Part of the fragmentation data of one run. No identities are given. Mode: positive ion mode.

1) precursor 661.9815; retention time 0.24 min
96.9222 252
112.8940 642
114.8913 201
134.0153 201
191.0414 176
203.0492 444
216.9211 399
232.8976 181
242.8337 109
403.0009 283
418.9801 147
456.4463 134
476.9309 158
477.9413 107
478.9481 132
520.9177 114
594.8624 172
596.8569 112
629.0269 114
652.8214 129
659.9847 999
661.9805 170

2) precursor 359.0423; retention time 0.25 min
132.0043 21
162.0457 12
180.9038 23
189.0599 14
199.9896 74
204.0212 26
205.0226 13
243.0322 15
255.0284 39
256.0414 13
257.0436 12
269.0479 264
270.0551 16
271.0634 15
287.0602 35
297.0495 22
301.0385 76
302.0485 18
313.0220 17
315.0509 36
322.9017 14
359.0440 999

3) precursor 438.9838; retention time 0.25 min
80.9469 66
138.9051 98
140.9055 92
160.0318 88
198.8581 50
199.9879 50
208.8867 31
252.9413 34
256.8170 80
258.8166 51
258.9809 37
260.8256 35
361.0045 34
368.0142 34
381.0226 198
398.9944 33
402.9133 34
402.9440 39
403.0077 999
404.0133 151
405.0127 66
438.9789 35

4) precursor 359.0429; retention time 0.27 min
112.8933 11
134.0173 12
146.0172 10
149.0736 9
199.9892 77
204.0223 42
226.0044 15
228.0250 10
243.0370 8
255.0309 39
257.0523 25
261.0540 8
269.0488 226
271.0658 12
283.0284 17
284.0254 8
287.0558 31
301.0371 103
302.0449 8
315.0497 41
342.0143 8
359.0434 999

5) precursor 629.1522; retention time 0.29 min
204.0253 13
279.0523 11
315.0776 120
316.0837 24
337.0610 999
338.0645 112
339.0639 21
381.0316 12
412.9719 14
629.1537 103

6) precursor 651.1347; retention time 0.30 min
203.0513 50
219.0275 12
257.0735 23
269.0485 59
288.7739 13
315.0790 999
316.0790 129
317.0805 40
331.0514 11
337.0599 27
353.0314 22
359.0417 957
360.0443 96
361.0396 15
375.0159 32
381.0221 21
403.0081 70
438.9847 37
472.9787 16
505.1719 11
560.9794 10
651.1320 268

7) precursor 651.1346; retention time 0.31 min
96.9217 16
199.9905 18
203.0461 33
204.0243 15
269.0450 82
301.0366 18
306.9834 14
315.0780 999
316.0826 106
317.0839 18
331.3685 21
336.9634 16
359.0425 514
360.0502 66
375.0273 14
403.0059 41
438.9904 26
476.9452 16
505.5563 20
576.0112 16
579.0055 18
651.1357 352

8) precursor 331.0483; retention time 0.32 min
123.0887 50
146.0244 42
179.0448 45
183.0434 71
188.0761 42
201.0582 44
203.0553 218
207.0438 64
210.0320 41
211.0633 42
215.0319 54
217.0831 60
226.0579 49
243.0623 141
251.0304 50
269.0451 42
287.0509 205
288.0711 59
289.0250 46
305.0665 181
321.0535 49
331.0484 999

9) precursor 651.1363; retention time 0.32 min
203.0497 17
269.0468 74
301.0307 17
301.0511 19
315.0781 999
316.0807 111
317.0829 16
337.0787 17
341.0261 24
353.0280 21
359.0428 836
360.0487 112
361.0207 16
361.0536 29
381.0280 18
396.9831 22
403.0026 44
438.9967 20
461.9779 16
476.9396 16
618.9871 16
651.1313 295

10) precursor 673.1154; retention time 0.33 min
189.0608 37
241.9804 36
279.0547 39
315.0778 653
316.0823 98
331.0509 48
335.0131 32
337.0591 500
338.0672 82
359.0459 80
375.0145 65
377.0206 62
381.0261 329
382.0227 85
418.9734 57
454.9531 170
455.9806 33
496.9333 33
565.0285 33
565.5272 36
671.0868 41
673.1190 999

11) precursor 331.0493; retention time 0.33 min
150.9759 59
153.0710 27
154.0142 36
165.0378 49
169.0635 50
181.0629 42
204.0603 34
206.0356 22
217.0828 26
218.0291 22
225.0145 33
225.0550 102
243.0620 109
244.0824 27
244.9919 27
249.0778 26
269.0421 106
279.0934 44
287.0547 165
305.0623 226
306.0735 36
331.0493 999

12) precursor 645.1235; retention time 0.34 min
167.0115 26
203.0587 41
212.8509 29
218.0266 28
315.0824 193
337.0589 40
353.0275 999
354.0358 27
355.0379 34
356.0350 35
359.0262 69
371.0278 63
377.0247 33
381.0274 53
410.9935 35
441.0898 29
460.9531 35
479.0020 47
489.9230 28
500.9813 36
558.0577 40
642.6925 35

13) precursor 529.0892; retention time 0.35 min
160.0664 60
191.0172 135
225.9858 58
235.0926 55
236.9972 47
258.9647 50
315.0790 88
332.0273 58
337.0608 968
338.0602 133
353.0286 195
355.2135 47
359.0429 999
360.0482 89
371.0357 97
372.0094 47
381.0235 102
386.9439 49
388.3748 55
403.0009 84
405.0015 55
495.0373 47

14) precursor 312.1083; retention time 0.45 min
81.0277 573
104.0535 353
106.0502 353
132.1028 999
150.0578 411
176.0479 367
211.0667 411
216.9537 896
236.0731 338
248.1000 632
256.0671 353
257.0742 367
267.2791 543
272.9575 500
294.1090 646
309.2529 294

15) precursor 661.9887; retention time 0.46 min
112.8925 57
315.0778 535
326.1245 80
332.0425 108
381.0259 51
432.9853 51
445.0538 64
472.9126 64
479.9881 89
482.0917 95
500.9454 73
554.6713 70
587.9841 92
601.8635 64
622.0203 385
625.9846 105
644.9826 95
659.9876 999

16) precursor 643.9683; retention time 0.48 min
112.8944 177
176.0628 258
203.0524 435
347.0201 245
353.0284 999
354.0247 150
371.0403 224
396.9812 231
406.7561 129
412.9579 251
429.8741 292
454.8363 136
466.9370 150
487.9192 150
514.9034 184
535.8258 224
563.0209 163
564.8281 333
597.9758 150
602.0244 197
610.7391 129

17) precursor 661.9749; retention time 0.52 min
219.0269 77
257.0713 52
277.0106 58
315.0798 129
316.0776 60
374.7337 66
375.0248 77
396.9921 66
440.9746 91
470.0376 66
487.7886 71
488.6614 91
543.9431 85
565.1246 69
602.9951 80
621.9647 55
622.0322 91
659.8988 55
659.9845 999
661.9777 69

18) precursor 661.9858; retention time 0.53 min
203.0494 93
211.0963 102
214.0795 105
293.8707 138
315.0858 102
361.0220 78
368.9945 57
412.9601 63
440.6692 87
446.9897 84
460.9348 54
472.8112 126
484.0254 102
532.9047 66
558.0480 96
618.9231 78
621.9639 87
622.0366 227
647.1019 120
659.8091 57
659.9902 999
661.9818 165

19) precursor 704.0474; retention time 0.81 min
84.9093 29
350.8847 31
390.8957 28
450.9251 37
513.9007 32
524.8270 28
543.9427 27
584.8528 36
602.0270 24
618.8209 45
643.7188 35
644.0121 999
644.9454 27
645.0129 144
646.0173 138
665.8647 21
683.8207 31

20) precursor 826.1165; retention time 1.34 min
184.9632 50
186.9572 44
188.0648 217
205.0137 43
205.0950 324
206.1120 71
249.0574 56
312.9266 56
393.9734 41
456.8396 47
480.9454 43
540.0120 50
542.8468 37
546.8712 35
558.0181 53
564.8826 37
600.9034 38
622.0296 999
623.0265 136
623.9469 46
624.9839 55
738.7624 46

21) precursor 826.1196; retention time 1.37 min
146.0576 38
177.0352 59
188.0695 128
189.0780 62
205.0964 494
249.0562 36
250.0648 37
274.0881 50
371.9792 41
413.9675 30
451.9453 33
475.9852 51
477.9869 39
535.0790 44
622.0281 999
623.0302 110
643.9888 47
686.7583 41
719.0143 42
739.0156 32
746.5004 32
782.9008 38

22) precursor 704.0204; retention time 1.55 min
84.0807 31
362.9265 19
388.8127 13
398.8531 28
428.9090 19
430.8924 16
463.8862 26
552.7906 27
582.7970 23
585.0278 19
586.9828 22
600.8550 20
602.0158 13
644.0107 999
644.1185 31
644.6255 24
644.9570 20
645.0130 180
646.0062 111
648.6772 14

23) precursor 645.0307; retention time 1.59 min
153.9107 999
260.8202 216
315.0746 198
345.0029 297
354.8376 207
382.8723 162
503.8961 180
553.7384 216
636.3205 252

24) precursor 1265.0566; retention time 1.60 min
267.0987 65
616.6737 54
644.0150 999
645.0179 567
645.2512 65
646.0149 136
754.8990 146
798.8246 85
854.7902 82
880.6168 75
904.1325 58
932.6996 58
964.8733 119
1028.9325 75
1180.7765 75
1199.6846 95
1201.6191 58

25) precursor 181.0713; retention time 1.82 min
84.9597 87
124.0482 92
130.9663 76
139.9709 109
140.1074 68
141.9571 79
157.0532 100
181.0693 999

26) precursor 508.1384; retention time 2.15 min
121.0859 92
136.0739 81
137.0769 75
151.0960 165
198.0580 999
199.0590 277
200.1358 113
218.9276 90
280.1123 69
300.0175 72
311.0840 58
332.0854 98
384.8743 98
406.9157 72
441.0253 66
464.8502 69
487.2115 49

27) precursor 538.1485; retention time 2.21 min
80.9464 48
107.1220 85
136.0750 63
151.0945 373
152.1010 71
165.0597 60
166.0304 71
168.1044 230
180.0421 102
195.0264 313
198.0582 999
201.0552 57
265.8819 97
301.0633 71
379.0485 83
414.8174 91
426.8057 65
435.2274 91
460.9261 74
474.9121 65
502.1913 60
538.1550 108

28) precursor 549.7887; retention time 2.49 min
83.0205 48
110.0711 243
138.0633 156
159.0905 149
175.1183 62
280.1233 46
294.0148 46
296.1516 52
297.1529 60
314.9892 74
324.1506 159
325.1537 119
327.1488 51
350.1742 51
385.1408 45
416.0244 45
435.1789 60
481.2503 65
488.3112 44
533.2870 55
533.8042 63
549.7886 999

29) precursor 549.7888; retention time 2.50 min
111.0705 133
159.0956 80
170.0869 87
175.1179 207
224.0987 77
228.1006 93
255.1153 114
273.8966 93
296.1486 158
314.9744 84
324.1408 102
371.8929 99
439.0014 90
468.9420 84
472.2792 80
472.7490 102
494.8943 87
529.2543 105
533.8220 96
541.7877 139
548.2657 80
549.7896 999

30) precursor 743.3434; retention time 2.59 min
212.0675 61
240.1285 142
337.1497 94
383.1477 61
444.2299 61
448.2343 70
497.1981 130
549.2179 70
578.3010 69
586.7988 61
594.8785 69
600.3281 82
680.3599 116
680.8454 81
686.1335 83
691.3754 67
706.2598 63
735.8839 112
737.6782 91
738.0074 98
739.0656 61
743.3383 999

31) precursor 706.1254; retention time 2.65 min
159.1152 59
174.1275 75
308.1376 40
384.7111 46
419.2592 69
420.6956 43
440.1725 47
482.7457 43
519.7825 73
528.2678 44
583.3445 49
593.3095 43
613.6623 105
616.0339 43
617.4036 53
644.0159 999
645.0190 214
684.3345 46
688.8013 43
696.3743 46
703.9077 132
704.4046 63

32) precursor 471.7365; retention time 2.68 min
86.0963 999
110.0575 70
132.1010 196
161.0379 95
174.1257 93
185.0577 72
188.9158 70
249.9677 65
250.0484 101
268.1019 65
296.1485 154
324.0881 85
324.1435 139
341.1376 76
366.0198 93
366.9639 63
397.1826 68
408.1622 68
435.1817 129
439.5143 80
453.1964 72
457.1896 65

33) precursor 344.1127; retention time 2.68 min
133.0849 373
135.0645 626
164.0698 406
166.0811 660
182.0389 592
193.0426 576
198.0575 999
216.0335 339
222.1130 406
253.1498 660
269.0988 406
271.1019 373
272.1067 440
273.9782 406
274.1074 423
277.0781 389
278.0875 864
283.0339 576
286.1308 423
296.0984 559
315.1298 525
319.1519 762

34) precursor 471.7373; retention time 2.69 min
86.0959 999
130.0647 122
132.0999 361
165.0716 203
195.0814 119
200.0985 90
224.1139 116
245.1835 232
280.1242 129
296.1527 258
296.9818 90
298.8705 90
299.1283 122
317.1259 93
324.1487 148
340.1576 119
351.6578 139
352.8657 97
397.1925 245
431.7949 103
453.1825 129
462.9637 122

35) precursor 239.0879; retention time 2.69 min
84.0811 86
90.9821 96
123.0776 74
179.0689 86
224.1489 91
227.9436 86
239.0863 999

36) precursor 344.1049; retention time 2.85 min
83.0217 54
126.0496 54
136.0731 70
151.0966 168
152.1037 126
163.0744 61
168.1046 173
179.0255 70
180.0427 126
198.0224 44
198.0559 737
224.0573 33
247.0636 51
253.0157 51
283.1312 39
285.0036 59
285.1155 44
296.1010 49
303.9599 33
304.9364 59
342.0821 49
344.1046 999

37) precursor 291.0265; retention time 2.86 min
125.9360 53
175.0325 70
185.0321 159
186.9329 129
211.0722 100
215.2362 90
223.1245 110
231.0946 123
245.0846 90
247.0940 93
268.0001 93
285.1220 139
291.0250 999

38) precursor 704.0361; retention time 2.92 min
83.0187 53
96.9192 47
173.1287 79
250.9253 67
389.0780 53
408.9411 67
529.1614 77
550.7936 49
580.8205 61
580.9453 59
581.2333 67
643.8275 34
643.9365 107
644.0165 999
644.1424 73
644.7808 61
645.0150 164
646.0123 51
647.0031 51
648.3938 45

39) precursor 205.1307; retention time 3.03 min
144.9952 118
162.9975 213
178.0975 49
178.1211 124
194.9370 74
196.1281 71
205.1285 999

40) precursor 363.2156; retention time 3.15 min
105.0674 66
121.0602 70
135.0825 136
145.0845 76
149.1309 74
158.9651 70
163.1075 185
186.1350 103
187.1099 68
189.1223 82
268.1826 74
274.1354 78
282.1933 70
285.1866 142
299.1645 84
327.2024 68
328.2049 117
345.2060 84
353.7167 109
361.1980 379
361.2395 80
363.2173 999

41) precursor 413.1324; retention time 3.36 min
80.9492 91
133.1015 155
142.9375 999
144.9321 100
160.9445 242
162.1176 97
162.9145 126
164.9136 84
178.1306 100
186.0993 94
210.9095 84
223.0504 65
229.1937 116
235.0623 78
252.1595 152
268.0790 65
302.9142 116
304.9993 58
340.2750 84
370.1396 110
370.9885 58
386.0012 58

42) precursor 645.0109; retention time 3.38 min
218.8623 835
226.8887 447
272.9210 343
274.8120 597
276.8126 373
280.9001 388
309.1005 999
316.9261 537
376.9610 567
461.0071 507
466.7647 581
519.2631 611
524.0103 477
524.1573 432
535.9971 388
542.0149 462
543.1146 358
544.8893 373
557.7169 552
579.0503 507
601.0607 552
645.0176 701

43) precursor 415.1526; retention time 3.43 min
142.9365 999
160.0819 99
160.9498 58
162.1329 73
214.1589 90
293.2036 87
314.9247 52
319.0516 90
329.0413 84
333.8811 90
352.9666 81
354.1840 107
357.8954 75
373.2457 73
386.1390 105
388.9957 107
415.1513 288

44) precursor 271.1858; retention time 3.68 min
137.0017 61
167.1438 72
168.9734 68
195.1383 93
210.8339 107
248.1154 61
249.1108 61
255.1529 47
256.2598 47
271.1868 999

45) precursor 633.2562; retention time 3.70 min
190.0826 67
198.0901 76
205.0887 58
227.1220 70
229.0956 91
285.1145 81
299.1368 622
300.1427 261
303.1357 58
333.1458 95
383.1572 83
480.2852 60
502.7704 64
514.2109 117
515.1818 62
546.1696 58
576.0224 60
579.6062 58
580.1877 93
615.2584 58
626.8387 83
633.2557 999

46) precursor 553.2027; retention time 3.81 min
132.9587 33
165.0913 41
193.0201 43
234.9033 33
331.1528 127
344.1301 46
376.1507 43
377.1700 439
377.2692 39
378.1659 130
396.1848 46
399.1847 39
413.2069 35
418.8929 30
487.1383 36
487.1924 60
487.9955 38
488.1664 38
488.2149 36
490.5463 38
505.2039 31
553.1990 999

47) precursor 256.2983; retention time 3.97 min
80.9502 133
107.0851 82
121.1044 112
134.9857 51
177.0320 61
183.1425 87
195.0735 79
196.1392 64
212.9322 127
214.0353 69
214.9202 79
256.3004 999

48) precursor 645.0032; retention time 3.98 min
134.9404 849
165.9219 875
234.9581 500
253.1278 574
275.0909 625
316.8860 450
341.1510 525
344.8555 574
355.0754 425
397.0698 774
406.7112 700
435.0468 625
469.0649 750
472.6898 625
502.0329 900
533.9267 724
545.6736 525
565.1745 425
584.2553 999
600.5930 500
611.2158 649
643.3166 450

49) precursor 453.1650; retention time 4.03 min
190.9274 83
232.8413 48
239.0313 73
265.9190 54
298.9286 41
314.1700 35
370.9334 50
392.2125 68
392.8622 37
409.9528 37
426.7500 54
453.1664 999

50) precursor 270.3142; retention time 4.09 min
186.2160 118
187.2256 46
254.2499 74
270.3116 999

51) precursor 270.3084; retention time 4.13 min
80.9476 642
98.9856 571
141.1299 523
185.0095 999
186.2186 452
190.1667 690
210.8964 547
210.9596 428
251.1985 809
254.2467 595

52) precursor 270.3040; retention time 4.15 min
83.0851 552
195.1019 605
230.0911 999
254.2401 552

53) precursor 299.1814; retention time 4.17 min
80.9458 50
99.9904 67
164.9172 26
178.8869 51
187.2341 26
205.0715 33
225.0991 47
239.9091 40
242.2462 47
253.1730 59
255.0607 40
255.1115 39
263.2316 62
266.1022 62
271.1476 68
282.2798 50
299.1821 999

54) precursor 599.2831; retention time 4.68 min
133.9814 72
200.9508 55
225.1046 122
241.1292 105
243.0514 69
255.1163 111
267.2202 75
272.1417 53
285.1539 55
313.1521 999
314.1229 75
314.1627 197
315.1500 61
345.0955 75
433.3045 53
438.0408 103
444.8713 105
446.9341 94
474.7381 67
490.3843 64
501.1621 55
503.2928 55

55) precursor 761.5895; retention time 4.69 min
128.9523 75
184.0454 119
184.0738 999
185.0706 122
211.0505 103
223.8794 131
256.9341 100
373.8392 106
411.1026 100
425.1808 87
450.0545 106
450.7534 119
452.2390 91
454.1718 78
490.8319 119
606.9776 115
630.7646 84
652.6601 81
664.1666 87
686.4631 78
696.2610 97
705.2848 87

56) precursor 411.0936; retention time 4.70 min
98.0668 95
148.0023 61
198.0854 74
243.1674 53
297.0606 53
309.1766 101
323.2301 65
326.0066 59
347.2493 38
352.3453 51
355.2560 36
400.7599 44
409.2082 38
411.0926 999

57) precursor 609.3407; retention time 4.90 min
189.1599 67
200.0029 99
211.1330 113
256.2604 93
303.2547 75
305.2495 96
311.2586 78
329.1946 73
332.0058 70
339.2311 105
367.2501 84
376.9465 81
421.2999 78
427.7165 70
434.2143 75
446.2489 70
470.8086 84
578.1258 99
588.3591 84
606.4271 215
607.2534 87
609.3447 999

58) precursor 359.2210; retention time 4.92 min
83.0202 60
177.1073 42
193.0213 46
193.1231 76
207.0985 49
210.0999 53
210.8765 46
232.1372 42
234.1195 44
243.9892 60
244.9149 44
299.1964 164
300.1993 60
302.3465 53
327.1961 999
328.1992 150
330.2377 90
341.2128 60
344.0581 60
357.2457 60
357.3228 62
359.2164 538

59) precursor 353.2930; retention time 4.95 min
77.0087 211
85.0485 138
90.9785 145
99.0619 80
117.0725 118
123.0401 104
131.0927 149
135.0818 90
172.0097 118
213.2065 131
222.2297 104
229.1099 121
254.1316 111
295.2307 107
309.7641 93
311.2398 73
313.2094 76
313.2933 228
331.3008 999
332.3076 207
337.2093 107
351.2005 80

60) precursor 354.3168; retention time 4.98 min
75.0239 162
101.0407 102
113.0778 66
117.0719 91
124.0874 63
131.0873 88
135.0866 77
137.1311 66
147.0747 55
149.0956 182
153.9454 116
158.9694 52
168.1830 55
214.0228 105
264.2404 58
311.2712 55
313.2862 303
314.2909 173
331.3070 999
332.3015 382
333.3043 88
354.3192 352

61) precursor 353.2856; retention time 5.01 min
75.0284 84
95.0171 159
97.0984 93
105.0353 141
143.0860 75
145.1025 132
147.0742 96
148.0819 93
154.9720 90
169.1946 78
205.1609 108
233.1125 126
255.2103 96
294.9657 93
295.2809 207
313.2870 249
314.2913 213
330.1540 84
331.3016 999
333.1341 63
333.1542 72
353.2849 96

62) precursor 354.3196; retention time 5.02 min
75.0258 83
77.0045 63
80.9483 96
83.0645 101
95.0158 245
95.0840 91
99.0631 83
115.0390 126
131.0883 243
135.0828 81
147.0835 240
203.1370 94
241.1770 126
247.2052 71
295.0808 68
295.2899 177
306.2810 116
313.2896 374
331.3014 999
332.2993 124
349.3083 202
354.3173 622

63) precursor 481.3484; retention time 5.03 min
99.0796 72
137.0931 76
166.9748 70
179.1413 89
199.1444 78
263.2383 76
307.1771 63
321.2418 61
335.2343 63
339.2526 163
345.2949 66
350.8726 78
367.1496 83
379.0931 78
401.3578 97
419.3493 99
423.3463 108
429.3323 63
447.3475 93
479.2534 70
479.3335 78
481.3473 999

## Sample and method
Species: Homo sapiens
Mass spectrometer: maXis
Study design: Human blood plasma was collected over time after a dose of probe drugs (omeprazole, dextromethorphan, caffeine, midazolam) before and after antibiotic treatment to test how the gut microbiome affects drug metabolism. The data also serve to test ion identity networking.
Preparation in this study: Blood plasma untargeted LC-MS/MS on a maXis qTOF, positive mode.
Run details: method: LC-MS/MS positive mode maXis; clinical group: before antibiotics; material: blood plasma; treatment: probe drugs (omeprazole, dextromethorphan, caffeine, midazolam); time: 300 min after dosing
Study: INN - Drug Metabolism Blood
Keywords: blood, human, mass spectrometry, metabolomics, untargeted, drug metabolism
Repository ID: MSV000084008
